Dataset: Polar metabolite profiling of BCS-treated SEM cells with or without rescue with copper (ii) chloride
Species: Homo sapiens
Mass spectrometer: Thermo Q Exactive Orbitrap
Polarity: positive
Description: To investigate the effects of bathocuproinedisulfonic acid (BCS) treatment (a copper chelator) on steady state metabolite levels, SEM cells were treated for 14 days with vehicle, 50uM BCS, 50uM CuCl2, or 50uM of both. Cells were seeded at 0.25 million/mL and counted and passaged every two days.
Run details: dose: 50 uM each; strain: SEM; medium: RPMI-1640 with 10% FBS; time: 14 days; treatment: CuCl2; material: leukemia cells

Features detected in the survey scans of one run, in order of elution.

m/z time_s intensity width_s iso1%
142.123 299 7.4e4 12 -
130.123 301 7.6e4 13 -
136.062 301 6.9e4 10 -
185.092 301 6.0e4 10 -
235.154 302 6.8e4 15 -
409.939 304 2.6e5 45 -
562.055 304 2.2e5 22 -
175.116 304 1.6e5 16 -
248.160 304 1.1e5 22 -
168.138 304 9.7e4 32 -
118.123 304 7.9e4 12 -
121.084 305 5.4e5 19 -
572.082 305 5.0e5 20 -
176.105 305 2.1e5 9 -
231.097 305 2.0e5 23 -
152.107 305 1.4e5 23 -
183.076 305 1.3e5 28 -
141.066 305 1.1e5 13 -
132.065 305 1.1e5 36 -
544.035 305 9.5e4 12 -
152.128 305 9.3e4 20 -
90.329 305 7.8e4 15 -
176.108 306 2.7e5 17 -
118.065 306 2.3e5 25 -
381.991 306 2.0e5 86 -
178.118 306 1.4e5 22 -
114.073 306 1.3e5 19 -
98.077 306 9.1e4 20 -
286.098 306 8.6e4 38 -
136.076 306 8.4e4 15 -
111.081 308 7.2e5 22 -
131.049 308 1.8e5 19 -
103.054 308 1.5e5 25 -
103.955 308 1.3e5 28 -
313.175 308 9.0e4 20 -
87.104 308 6.9e4 10 -
140.079 309 3.6e5 23 -
778.965 309 2.1e5 52 -
353.022 309 1.3e5 73 -
174.107 309 1.1e5 9 -
217.107 309 9.3e4 22 -
573.086 309 7.7e4 9 -
71.085 309 6.0e4 16 -
202.071 311 7.4e5 19 11
158.090 311 3.8e5 20 -
124.085 311 3.1e5 19 -
187.108 311 2.9e5 39 -
418.130 311 2.9e5 22 -
169.085 311 1.7e5 23 -
178.123 311 1.4e5 12 -
156.102 311 9.9e4 15 -
172.141 311 9.1e4 12 -
204.087 311 8.7e4 28 -
165.091 311 7.3e4 19 -
179.128 311 6.6e4 22 -
171.076 312 2.8e5 38 -
122.006 312 2.1e5 52 -
413.909 312 1.8e5 13 -
199.116 312 1.4e5 20 -
414.228 312 1.1e5 15 -
734.001 312 9.0e4 25 -
174.112 312 9.0e4 25 -
287.221 312 8.0e4 16 -
151.061 312 7.6e4 13 -
414.050 314 4.5e5 23 -
414.099 314 1.4e5 10 -
330.007 314 1.4e5 36 -
793.949 314 9.3e4 13 -
155.081 315 2.0e5 12 -
760.953 315 1.9e5 54 -
233.174 315 1.6e5 60 -
142.050 315 1.5e5 23 -
181.122 315 9.3e4 10 -
183.102 315 9.2e4 26 -
400.241 315 9.0e4 7 -
151.008 315 7.8e4 19 -
157.086 315 6.5e4 13 -
413.927 317 1.4e5 29 -
205.191 317 1.0e5 20 -
90.329 317 9.3e4 17 -
168.065 317 8.0e4 13 -
153.066 317 7.9e4 15 -
130.050 317 7.7e4 10 -
79.021 317 6.4e4 16 -
181.991 318 9.7e4 22 -
418.999 318 9.5e4 9 -
247.012 318 8.2e4 16 -
350.156 318 8.0e4 16 -
228.243 320 1.4e5 22 -
177.055 320 9.3e4 31 -
185.117 320 7.3e4 22 -
111.055 321 2.0e5 20 -
137.071 321 1.2e5 17 -
340.030 321 9.4e4 15 -
253.155 321 8.3e4 38 -
103.500 322 4.8e5 28 -
380.963 322 4.7e5 76 -
155.081 322 3.0e5 10 -
144.102 322 2.6e5 25 -
415.971 322 2.3e5 19 -
809.893 322 2.0e5 9 -
147.080 322 1.1e5 12 -
124.039 322 1.1e5 39 -
202.493 322 6.7e4 9 -
122.006 324 2.8e5 16 -
90.218 324 1.8e5 47 -
193.133 324 1.1e5 33 -
141.066 324 9.0e4 19 -
103.999 324 6.7e4 61 -
814.970 325 2.9e5 58 -
414.090 325 1.8e5 38 -
452.322 325 1.0e5 22 -
87.044 325 9.5e4 25 -
71.085 327 8.3e4 15 -
336.326 327 7.1e4 12 -
332.999 328 9.7e4 49 -
316.176 328 7.5e4 15 -
89.079 328 6.0e4 13 -
90.108 330 6.4e5 73 -
89.995 330 6.2e5 19 -
392.983 330 2.6e5 44 -
409.951 330 2.4e5 20 -
397.980 330 1.8e5 26 -
140.107 330 1.8e5 20 -
90.330 330 9.7e4 22 -
123.092 330 7.4e4 15 -
192.087 331 5.4e5 20 -
234.144 331 1.5e5 20 -
159.076 331 1.1e5 16 -
137.096 331 1.1e5 38 -
413.951 333 3.2e5 52 -
410.993 333 1.3e5 44 -
295.210 333 8.2e4 16 -
125.096 333 6.9e4 19 -
238.089 333 6.3e4 9 -
581.008 334 1.6e5 74 -
320.045 334 1.5e5 22 -
764.985 334 1.4e5 13 -
252.997 334 1.2e5 17 -
159.121 334 9.3e4 13 -
185.117 334 7.5e4 9 -
418.125 336 3.9e5 6 -
350.986 336 2.5e5 49 -
792.944 336 1.9e5 86 -
103.751 336 1.4e5 41 -
211.096 336 1.1e5 25 -
396.978 337 7.3e5 70 -
417.996 337 6.1e5 70 -
103.500 337 5.4e5 20 -
409.944 337 4.0e5 6 -
233.174 337 1.4e5 168 -
103.955 337 9.1e4 13 -
76.076 337 8.0e4 9 -
103.626 337 7.8e4 17 -
154.044 338 9.0e4 33 -
535.091 340 7.4e5 20 25
428.020 340 2.6e5 89 -
90.219 340 1.2e5 42 -
406.014 340 1.1e5 64 -
294.226 340 6.1e4 13 -
811.008 341 1.0e5 25 -
173.128 341 9.7e4 12 -
409.949 346 2.8e5 13 -
226.159 346 8.5e4 18 -
107.070 346 7.5e4 9 -
413.942 347 2.6e5 35 -
760.953 347 1.6e5 13 -
243.050 349 5.8e5 66 -
199.983 349 5.1e5 13 -
141.066 349 4.8e5 9 -
403.003 349 4.0e5 7 -
140.016 349 3.7e5 19 -
165.996 349 2.3e5 92 -
168.065 349 1.9e5 10 -
309.126 349 1.9e5 6 -
106.086 349 1.6e5 13 -
127.050 349 1.3e5 9 -
213.087 349 1.3e5 28 -
214.071 349 1.1e5 19 -
230.066 349 1.1e5 9 -
274.092 349 9.9e4 9 -
383.000 350 4.6e5 52 -
227.055 350 3.0e5 13 -
122.006 350 2.1e5 32 -
195.088 350 1.4e5 116 -
200.055 350 1.3e5 9 -
293.195 350 1.2e5 22 -
764.985 350 1.1e5 16 -
262.092 350 1.0e5 9 -
151.039 350 9.6e4 28 -
350.156 350 9.4e4 12 -
295.210 350 9.1e4 77 -
343.065 350 8.0e4 6 -
214.032 350 7.3e4 13 -
153.042 352 5.1e5 82 -
280.102 352 4.3e5 13 -
185.044 352 2.9e5 38 -
631.798 352 2.5e5 10 -
302.988 352 2.2e5 86 -
672.827 352 1.9e5 7 -
569.171 352 1.4e5 20 -
493.979 352 1.3e5 15 -
151.008 352 1.0e5 22 -
247.226 352 8.8e4 9 -
140.034 352 8.3e4 7 -
734.997 352 7.7e4 12 -
127.075 352 7.0e4 16 -
232.081 353 7.4e5 47 -
348.993 353 5.4e5 15 -
217.118 353 3.0e5 16 -
320.999 353 2.3e5 48 -
245.065 353 1.9e5 32 -
447.972 353 1.6e5 34 -
354.012 353 1.2e5 29 -
301.048 353 1.1e5 22 -
338.018 353 9.8e4 19 -
214.099 353 9.5e4 45 -
282.115 353 9.2e4 47 -
155.034 354 5.7e5 41 -
150.000 354 3.2e5 29 -
178.050 354 2.3e5 12 -
209.092 354 1.9e5 15 -
191.027 354 1.5e5 48 -
363.026 354 1.4e5 40 -
123.014 354 1.2e5 37 -
403.117 354 1.2e5 10 -
238.089 354 1.1e5 62 -
172.170 354 1.1e5 50 -
396.197 354 1.1e5 139 -
169.049 354 9.6e4 20 -
381.170 354 7.9e4 13 -
263.076 356 2.7e5 31 -
273.108 356 2.5e5 44 -
267.084 356 1.3e5 50 -
126.091 356 9.8e4 75 -
136.076 356 9.0e4 19 -
388.341 356 7.6e4 74 -
170.007 357 3.7e5 36 -
680.473 357 3.0e5 54 46
132.096 357 2.2e5 13 -
174.076 357 1.9e5 23 -
297.134 357 1.9e5 65 -
200.165 357 1.2e5 72 -
239.139 359 6.8e5 72 16
214.091 359 6.6e5 37 -
732.999 359 3.2e5 44 33
223.060 359 2.4e5 15 -
127.073 359 2.3e5 15 -
502.243 359 2.0e5 63 -
664.454 359 1.8e5 60 -
118.080 359 1.8e5 19 -
231.097 359 1.6e5 40 -
211.096 359 1.3e5 143 -
448.232 359 1.3e5 53 -
187.060 359 1.1e5 51 -
217.082 359 1.1e5 13 -
484.253 359 1.0e5 50 -
228.123 359 9.9e4 64 -
362.156 359 9.6e4 53 -
271.095 359 9.2e4 67 -
73.065 359 8.5e4 162 -
133.101 359 7.7e4 31 -
169.015 360 5.1e5 80 -
293.041 360 2.6e5 85 -
760.577 360 2.5e5 31 -
193.134 360 1.7e5 62 -
328.109 360 1.6e5 71 -
234.149 360 1.2e5 62 -
198.185 360 1.2e5 82 -
227.103 360 1.1e5 57 -
401.186 360 1.0e5 19 -
226.071 360 9.3e4 15 -
372.317 360 9.0e4 73 -
175.148 360 8.4e4 63 -
277.200 360 8.2e4 22 -
112.039 360 8.1e4 12 -
135.080 360 7.8e4 10 -
123.092 360 7.2e4 19 -
212.091 362 2.2e5 19 -
74.086 362 1.5e5 19 -
94.065 362 1.2e5 22 -
253.154 362 1.1e5 41 -
180.146 362 9.3e4 23 -
87.104 362 8.4e4 25 -
123.117 362 8.3e4 74 -
179.107 362 6.7e4 15 -
353.165 363 6.7e5 20 13
83.060 363 3.0e5 153 -
91.107 363 2.5e5 20 -
168.090 363 1.3e5 19 -
212.084 363 1.2e5 38 -
173.128 363 9.8e4 13 -
486.026 363 9.7e4 15 -
748.989 363 8.9e4 29 -
177.143 363 8.7e4 10 -
137.096 363 8.4e4 74 -
403.303 363 7.5e4 22 -
197.154 363 6.5e4 9 -
162.076 365 5.3e5 29 -
381.160 365 1.7e5 21 -
133.099 365 1.7e5 13 -
138.122 365 1.7e5 19 -
227.183 365 1.5e5 69 -
133.072 365 1.5e5 16 -
194.085 365 1.3e5 43 -
394.169 365 1.3e5 23 -
326.105 365 8.9e4 53 -
217.059 365 8.8e4 6 -
684.196 365 6.7e4 7 -
132.098 366 4.1e5 9 -
139.114 366 3.8e5 7 -
132.107 366 2.7e5 19 -
139.125 366 2.4e5 13 -
434.333 366 1.3e5 80 -
181.122 366 1.3e5 63 -
193.159 366 1.3e5 59 -
115.075 366 1.2e5 48 -
761.580 366 1.2e5 38 -
327.077 366 1.1e5 113 -
276.195 366 1.0e5 68 -
522.252 366 9.8e4 66 -
227.139 366 9.5e4 45 -
560.043 366 9.1e4 9 -
137.112 366 8.4e4 7 -
119.086 366 7.7e4 58 -
71.086 366 7.2e4 29 -
287.221 366 6.9e4 60 -
537.166 366 6.4e4 16 -
163.148 366 6.1e4 10 -
788.610 368 3.0e5 37 49
374.143 368 2.4e5 22 -
404.980 368 2.4e5 26 -
90.547 368 2.1e5 34 -
134.106 368 1.8e5 22 -
214.180 368 1.6e5 66 -
212.164 368 1.3e5 69 -
400.242 368 1.3e5 48 -
182.190 368 1.2e5 37 -
139.049 368 1.0e5 35 -
202.144 368 9.3e4 32 -
330.336 368 8.3e4 29 -
171.102 368 8.3e4 29 -
173.044 369 5.3e5 42 -
219.057 369 2.3e5 53 -
421.958 369 1.7e5 29 -
418.948 369 1.7e5 19 -
313.175 369 1.5e5 51 -
365.994 369 1.4e5 13 -
445.176 369 1.3e5 62 -
312.126 369 1.0e5 74 -
595.956 369 9.9e4 22 -
188.128 369 9.8e4 75 -
516.037 369 9.7e4 15 -
141.091 369 9.3e4 84 -
72.044 369 9.3e4 38 -
786.593 369 8.3e4 31 -
370.232 369 8.3e4 18 -
421.320 369 8.0e4 16 -
127.112 369 8.0e4 26 -
356.167 369 7.6e4 13 -
235.154 369 7.6e4 58 -
90.659 369 7.5e4 20 -
230.139 369 7.2e4 15 -
136.076 369 7.2e4 10 -
203.175 371 2.8e5 155 -
830.903 371 1.9e5 35 -
391.002 371 1.4e5 56 -
188.092 371 1.0e5 38 -
198.149 371 1.0e5 66 -
279.093 371 9.3e4 15 -
350.156 371 8.7e4 53 -
250.988 371 8.6e4 59 -
200.128 371 8.3e4 23 -
162.112 371 8.1e4 10 -
212.087 371 7.9e4 16 -
418.931 371 7.5e4 13 -
252.105 372 1.2e5 54 -
286.097 372 9.2e4 28 -
172.141 372 8.6e4 50 -
103.955 372 7.3e4 40 -
226.159 372 6.6e4 22 -
338.341 372 6.3e4 19 -
385.008 373 7.1e4 12 -
179.128 373 7.1e4 7 -
145.985 373 6.4e4 59 -
168.138 375 1.3e5 53 -
336.325 375 1.1e5 53 -
109.101 375 1.0e5 50 -
169.122 375 9.2e4 124 -
316.176 375 8.4e4 21 -
107.070 375 8.2e4 63 -
157.061 375 8.1e4 23 -
216.196 375 7.9e4 49 -
234.097 375 7.0e4 12 -
134.118 376 2.8e5 26 -
450.932 376 1.5e5 68 -
365.205 376 1.0e5 65 -
117.070 376 1.0e5 70 -
402.965 376 9.4e4 32 -
216.087 376 9.0e4 13 -
